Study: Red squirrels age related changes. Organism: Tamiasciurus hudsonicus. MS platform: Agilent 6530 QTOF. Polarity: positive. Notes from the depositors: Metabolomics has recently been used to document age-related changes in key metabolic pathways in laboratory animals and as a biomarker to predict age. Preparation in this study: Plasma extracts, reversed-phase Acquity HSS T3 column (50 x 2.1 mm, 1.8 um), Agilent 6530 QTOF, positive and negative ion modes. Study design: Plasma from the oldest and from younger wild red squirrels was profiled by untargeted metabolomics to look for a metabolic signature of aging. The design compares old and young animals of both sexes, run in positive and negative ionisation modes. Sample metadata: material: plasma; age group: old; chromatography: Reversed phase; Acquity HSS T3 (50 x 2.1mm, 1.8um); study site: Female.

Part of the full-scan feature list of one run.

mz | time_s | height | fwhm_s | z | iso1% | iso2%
812.554 | 1464 | 3.1e3 | 5 | - | - | -
790.560 | 1465 | 5.0e3 | 4 | 1 | 49 | -
789.542 | 1465 | 6.7e3 | 4 | 2 | 102 | -
720.557 | 1465 | 4.4e3 | 4 | 1 | 47 | -
798.532 | 1465 | 3.9e3 | 3 | 2 | 104 | -
740.529 | 1465 | 3.6e3 | 2 | - | - | -
800.029 | 1465 | 2.6e3 | 3 | - | - | -
716.522 | 1470 | 7.4e3 | 4 | 1 | 46 | 11
786.532 | 1470 | 1.1e4 | 3 | 2 | 72 | -
791.540 | 1470 | 3.3e3 | 3 | - | - | -
478.330 | 1471 | 1.4e4 | 5 | 1 | 30 | 6
591.263 | 1471 | 6.6e3 | 5 | - | - | -
406.749 | 1471 | 4.3e3 | 4 | 2 | 56 | -
854.566 | 1471 | 4.2e3 | 5 | 1 | 67 | -
420.259 | 1471 | 4.1e3 | 10 | - | - | -
789.540 | 1471 | 4.0e3 | 5 | - | - | -
408.748 | 1471 | 3.6e3 | 5 | 2 | 37 | -
860.499 | 1471 | 2.6e3 | 6 | 1 | 58 | 72
407.749 | 1471 | 6.4e3 | 5 | 2 | 49 | -
404.764 | 1471 | 4.2e3 | 3 | 2 | 39 | -
410.762 | 1471 | 3.0e3 | 4 | 2 | 71 | -
793.035 | 1471 | 2.9e3 | 4 | - | - | -
798.564 | 1471 | 2.6e3 | 6 | - | - | -
802.549 | 1472 | 1.3e4 | 4 | 2 | 98 | -
806.055 | 1472 | 6.4e3 | 4 | - | - | -
756.555 | 1472 | 5.7e3 | 7 | - | - | -
743.603 | 1472 | 4.5e3 | 3 | 1 | 49 | -
812.038 | 1472 | 5.9e3 | 6 | - | - | -
827.555 | 1472 | 5.3e3 | 4 | 2 | 115 | -
842.551 | 1472 | 3.9e3 | 3 | 1 | 56 | 33
836.547 | 1472 | 3.2e3 | 3 | 2 | 100 | -
820.585 | 1473 | 1.1e4 | 4 | 1 | 47 | -
361.168 | 1473 | 4.2e3 | 3 | - | - | -
432.757 | 1473 | 3.9e3 | 4 | 2 | 78 | -
773.587 | 1473 | 5.3e3 | 5 | - | - | -
799.541 | 1473 | 4.2e3 | 8 | 2 | 90 | -
823.547 | 1473 | 2.5e3 | 5 | 2 | 76 | -
746.570 | 1474 | 1.5e4 | 5 | 1 | 46 | 16
766.542 | 1474 | 1.5e4 | 4 | 1 | 46 | -
768.575 | 1474 | 9.0e3 | 4 | 1 | 45 | -
815.558 | 1474 | 8.9e3 | 4 | 2 | 111 | -
791.047 | 1474 | 5.6e3 | 5 | - | - | -
824.547 | 1474 | 4.6e3 | 5 | 2 | 95 | -
794.054 | 1474 | 3.1e3 | 8 | - | - | -
788.590 | 1476 | 6.4e3 | 4 | - | - | -
504.346 | 1477 | 1.5e4 | 8 | 1 | 30 | 6
812.548 | 1477 | 1.4e4 | 7 | 2 | 65 | -
337.168 | 1477 | 9.7e3 | 11 | 1 | 22 | 43
791.570 | 1477 | 7.1e3 | 12 | - | - | -
805.059 | 1477 | 5.2e3 | 7 | - | - | -
419.756 | 1477 | 5.0e3 | 7 | - | - | -
433.268 | 1477 | 3.5e3 | 5 | - | - | -
812.047 | 1477 | 3.3e3 | 6 | - | - | -
390.751 | 1477 | 2.7e3 | 3 | 2 | 43 | -
764.532 | 1478 | 8.1e3 | 4 | 1 | 50 | -
617.279 | 1478 | 6.9e3 | 10 | 1 | 48 | -
420.756 | 1478 | 6.8e3 | 8 | 2 | 55 | -
421.755 | 1478 | 3.7e3 | 8 | 2 | 44 | -
700.527 | 1478 | 3.5e3 | 4 | 1 | 39 | -
431.387 | 1478 | 2.7e3 | 4 | - | - | -
868.537 | 1478 | 3.5e3 | 7 | 1 | 58 | -
783.046 | 1478 | 3.4e3 | 9 | - | - | -
886.514 | 1478 | 3.4e3 | 8 | 1 | 68 | 66
99.970 | 1479 | 9.8e3 | 4 | - | - | -
385.281 | 1479 | 9.5e3 | 3 | 2 | 51 | -
842.567 | 1479 | 8.2e3 | 4 | 1 | 56 | 28
777.066 | 1479 | 6.1e3 | 4 | 2 | 106 | -
748.534 | 1479 | 5.0e3 | 5 | 1 | 44 | -
880.582 | 1479 | 4.0e3 | 5 | 1 | 73 | 29
414.778 | 1479 | 3.3e3 | 3 | 2 | 50 | -
145.955 | 1479 | 1.1e4 | 4 | - | - | -
141.959 | 1479 | 8.9e3 | 5 | - | - | -
140.995 | 1479 | 8.1e3 | 4 | - | - | -
127.957 | 1479 | 5.5e3 | 4 | - | - | -
478.329 | 1479 | 5.0e3 | 9 | 1 | 34 | -
173.961 | 1479 | 4.7e3 | 4 | - | - | -
182.970 | 1479 | 4.0e3 | 5 | - | - | -
101.965 | 1479 | 3.7e3 | 4 | - | - | -
116.985 | 1479 | 3.3e3 | 4 | - | - | -
159.983 | 1479 | 3.2e3 | 4 | - | - | -
142.991 | 1479 | 3.0e3 | 5 | - | - | -
780.071 | 1479 | 2.9e3 | 5 | - | - | -
405.769 | 1480 | 4.4e3 | 4 | 2 | 69 | -
798.055 | 1480 | 4.4e3 | 4 | 1 | 43 | -
926.516 | 1480 | 3.3e3 | 9 | - | - | -
802.561 | 1480 | 2.7e3 | 3 | - | - | -
858.598 | 1481 | 1.5e4 | 7 | 1 | 56 | 18
824.562 | 1481 | 2.7e3 | 4 | - | - | -
778.551 | 1481 | 3.7e3 | 10 | - | - | -
671.575 | 1482 | 5.4e3 | 4 | 1 | 52 | -
909.547 | 1482 | 3.5e3 | 7 | 1 | 62 | 28
819.060 | 1482 | 3.4e3 | 6 | - | - | -
879.738 | 1482 | 3.0e3 | 4 | 1 | 64 | 39
627.535 | 1482 | 2.8e3 | 9 | 1 | 40 | -
718.575 | 1482 | 2.6e3 | 5 | 1 | 54 | -
635.464 | 1482 | 5.9e3 | 3 | - | - | -
925.515 | 1482 | 4.3e3 | 9 | - | - | -
712.528 | 1483 | 3.0e3 | 4 | 1 | 50 | -
832.063 | 1483 | 2.8e3 | 9 | - | - | -
591.263 | 1483 | 8.4e3 | 7 | 1 | 43 | 15
